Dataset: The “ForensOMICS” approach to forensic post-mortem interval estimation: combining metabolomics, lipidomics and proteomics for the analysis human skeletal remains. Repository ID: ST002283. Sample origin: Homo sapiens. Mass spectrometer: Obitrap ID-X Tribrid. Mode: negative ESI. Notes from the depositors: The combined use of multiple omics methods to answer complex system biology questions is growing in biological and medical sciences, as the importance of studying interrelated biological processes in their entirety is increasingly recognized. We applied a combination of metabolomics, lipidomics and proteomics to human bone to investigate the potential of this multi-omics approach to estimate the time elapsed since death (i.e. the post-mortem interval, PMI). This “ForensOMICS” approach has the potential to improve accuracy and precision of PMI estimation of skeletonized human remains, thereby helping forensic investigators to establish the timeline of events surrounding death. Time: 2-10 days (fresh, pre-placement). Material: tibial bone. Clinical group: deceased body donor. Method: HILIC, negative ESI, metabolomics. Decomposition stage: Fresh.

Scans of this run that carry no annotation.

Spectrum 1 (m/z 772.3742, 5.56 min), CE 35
mz | I(rel)
87.029 | 9
92.868 | 10
100.933 | 44
103.876 | 12
107.915 | 11
107.998 | 10
110.141 | 11
115.920 | 30
150.004 | 12
158.975 | 60
294.969 | 16
392.192 | 21
462.285 | 89
538.687 | 19
564.051 | 23
594.381 | 100
716.162 | 19
726.479 | 79

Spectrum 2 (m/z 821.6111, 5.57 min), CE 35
mz | I(rel)
97.129 | 6
101.968 | 5
119.106 | 7
135.924 | 10
141.067 | 7
189.822 | 10
211.845 | 9
390.482 | 10
446.163 | 9
455.265 | 11
753.547 | 12
821.609 | 100

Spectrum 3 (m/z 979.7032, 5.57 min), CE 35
mz | I(rel)
99.063 | 41
115.981 | 47
195.805 | 70
233.770 | 78
243.022 | 67
245.968 | 72
253.748 | 68
254.011 | 69
255.231 | 77
287.276 | 75
327.088 | 100
378.851 | 82
705.864 | 80

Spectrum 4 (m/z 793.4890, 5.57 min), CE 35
mz | I(rel)
97.085 | 13
100.933 | 59
111.040 | 12
158.974 | 100
327.259 | 19
379.242 | 19
444.653 | 24
482.860 | 21
577.835 | 21
606.707 | 21

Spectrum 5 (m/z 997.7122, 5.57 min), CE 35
mz | I(rel)
105.875 | 50
150.943 | 61
230.107 | 78
255.232 | 86
270.331 | 80
500.051 | 81
521.126 | 100
597.637 | 77
711.889 | 89
805.307 | 81
898.444 | 93

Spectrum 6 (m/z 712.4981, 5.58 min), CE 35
mz | I(rel)
159.873 | 88
169.216 | 85
269.203 | 92
270.850 | 86
300.675 | 100
308.778 | 95
395.074 | 93
654.010 | 95
682.015 | 96

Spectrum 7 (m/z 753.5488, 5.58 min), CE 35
mz | I(rel)
129.973 | 66
138.157 | 75
255.230 | 96
339.781 | 100
341.998 | 81
646.143 | 100
697.599 | 92

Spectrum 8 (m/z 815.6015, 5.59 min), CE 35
mz | I(rel)
151.112 | 2
161.096 | 4
179.106 | 12
197.117 | 21
241.107 | 3
243.000 | 2
253.216 | 21
263.236 | 2
280.285 | 2
281.247 | 20
395.395 | 2
461.360 | 2
551.358 | 7
579.388 | 7
598.770 | 2
629.320 | 2
808.764 | 2
815.600 | 100

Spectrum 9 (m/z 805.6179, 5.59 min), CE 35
mz | I(rel)
103.123 | 23
106.926 | 22
117.857 | 32
125.096 | 37
177.029 | 35
181.196 | 34
243.192 | 39
253.216 | 71
255.231 | 78
281.246 | 44
310.724 | 39
343.098 | 34
494.501 | 34
537.795 | 34
629.522 | 93
761.418 | 100
761.619 | 83

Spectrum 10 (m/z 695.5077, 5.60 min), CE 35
mz | I(rel)
114.082 | 40
225.928 | 39
237.239 | 41
272.174 | 36
280.257 | 39
281.247 | 100
287.096 | 41
394.217 | 38
452.002 | 35
463.567 | 37
489.376 | 37
530.931 | 40
535.907 | 37

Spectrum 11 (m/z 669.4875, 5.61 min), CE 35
mz | I(rel)
105.080 | 81
195.201 | 87
227.241 | 78
255.231 | 84
295.686 | 79
344.307 | 100
373.677 | 78
374.144 | 88
496.747 | 91
549.965 | 93
664.933 | 99

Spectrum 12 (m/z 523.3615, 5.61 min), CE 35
mz | I(rel)
109.994 | 79
213.981 | 97
240.780 | 100
243.175 | 81
328.666 | 91
357.269 | 92
362.105 | 99

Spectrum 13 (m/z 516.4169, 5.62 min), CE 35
mz | I(rel)
74.896 | 64
75.076 | 68
95.909 | 76
141.043 | 71
153.851 | 70
238.119 | 74
244.887 | 100
416.723 | 72
506.905 | 76

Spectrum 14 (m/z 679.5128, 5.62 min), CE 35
mz | I(rel)
87.879 | 87
101.969 | 91
164.199 | 93
291.356 | 93
345.399 | 95
368.381 | 87
461.967 | 98
474.118 | 92
479.281 | 89
488.075 | 100
562.795 | 96

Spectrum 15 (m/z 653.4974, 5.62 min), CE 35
mz | I(rel)
134.119 | 84
145.105 | 100
252.067 | 90
401.182 | 92
402.856 | 90

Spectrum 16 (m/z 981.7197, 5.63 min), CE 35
mz | I(rel)
110.080 | 60
129.927 | 64
142.839 | 71
190.228 | 80
201.205 | 81
217.194 | 90
312.912 | 90
360.081 | 87
943.816 | 100

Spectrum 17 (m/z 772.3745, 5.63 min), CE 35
mz | I(rel)
87.074 | 7
87.969 | 6
98.012 | 7
100.933 | 36
115.920 | 18
129.888 | 9
148.872 | 10
158.975 | 48
213.912 | 13
219.854 | 12
293.307 | 15
301.309 | 11
374.974 | 13
462.284 | 55
583.786 | 13
594.381 | 100
726.477 | 49

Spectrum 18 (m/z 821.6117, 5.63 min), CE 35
mz | I(rel)
106.961 | 6
108.932 | 7
119.082 | 7
122.863 | 8
137.857 | 8
245.228 | 10
253.218 | 10
330.185 | 14
565.159 | 11
594.973 | 11
625.460 | 15
717.646 | 11
724.318 | 14
753.546 | 16
821.611 | 100

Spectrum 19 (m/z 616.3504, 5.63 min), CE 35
mz | I(rel)
149.125 | 8
150.087 | 7
190.154 | 7
219.862 | 8
376.239 | 10
463.288 | 8
479.452 | 7
480.296 | 22
481.298 | 100
530.054 | 8
555.317 | 10
571.346 | 56

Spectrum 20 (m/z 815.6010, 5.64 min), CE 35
mz | I(rel)
127.052 | 2
151.112 | 3
161.096 | 3
179.107 | 14
197.117 | 15
225.111 | 3
235.206 | 3
253.216 | 22
281.247 | 19
302.687 | 3
350.765 | 3
381.328 | 3
404.037 | 3
439.057 | 3
513.580 | 3
551.357 | 5
579.387 | 10
815.601 | 100

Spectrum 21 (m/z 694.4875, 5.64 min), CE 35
mz | I(rel)
95.879 | 74
160.189 | 78
342.934 | 84
469.279 | 100
545.982 | 90

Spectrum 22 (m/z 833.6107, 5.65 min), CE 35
mz | I(rel)
93.125 | 7
115.945 | 11
124.078 | 11
172.011 | 14
184.049 | 14
253.215 | 37
281.247 | 30
375.975 | 15
833.611 | 100

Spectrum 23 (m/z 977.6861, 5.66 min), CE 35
mz | I(rel)
151.819 | 74
174.023 | 74
192.151 | 79
199.879 | 96
212.843 | 76
246.978 | 90
304.308 | 77
319.175 | 82
390.358 | 87
417.083 | 100
443.197 | 91
445.808 | 89
532.142 | 87
618.031 | 85
637.121 | 90
640.948 | 100
786.015 | 99
798.798 | 97

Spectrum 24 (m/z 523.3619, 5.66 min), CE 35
mz | I(rel)
85.119 | 58
95.117 | 71
112.985 | 100
152.984 | 59
168.013 | 66
196.920 | 68
275.756 | 75
334.138 | 83
341.911 | 76
469.212 | 86

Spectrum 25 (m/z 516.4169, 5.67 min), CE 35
mz | I(rel)
70.679 | 11
79.717 | 10
95.163 | 10
104.445 | 14
124.898 | 11
125.444 | 10
173.408 | 100
175.380 | 10
189.516 | 10
202.414 | 10

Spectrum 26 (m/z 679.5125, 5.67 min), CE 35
mz | I(rel)
82.980 | 100
103.078 | 91
159.940 | 90
189.034 | 88
254.087 | 91
443.424 | 82
564.139 | 89
646.338 | 85

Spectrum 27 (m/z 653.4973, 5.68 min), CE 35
mz | I(rel)
87.400 | 9
125.460 | 10
135.384 | 10
173.404 | 100
174.365 | 9
174.934 | 8
205.646 | 9
267.660 | 9
374.235 | 11
408.457 | 11

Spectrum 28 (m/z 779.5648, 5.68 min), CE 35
mz | I(rel)
89.906 | 4
106.870 | 6
125.060 | 8
133.176 | 7
140.943 | 7
143.070 | 8
169.049 | 9
187.060 | 31
196.024 | 7
253.216 | 10
255.231 | 13
281.247 | 16
432.007 | 8
450.821 | 9
710.973 | 10
779.568 | 100

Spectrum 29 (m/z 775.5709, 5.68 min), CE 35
mz | I(rel)
114.926 | 6
117.136 | 8
121.937 | 9
131.946 | 7
151.942 | 9
253.216 | 14
255.232 | 17
361.171 | 10
396.032 | 11
481.125 | 11
542.771 | 10
562.584 | 11
715.508 | 15
775.570 | 100

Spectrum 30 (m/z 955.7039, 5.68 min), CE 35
mz | I(rel)
97.969 | 67
99.120 | 55
133.034 | 79
155.897 | 88
209.905 | 98
245.090 | 100
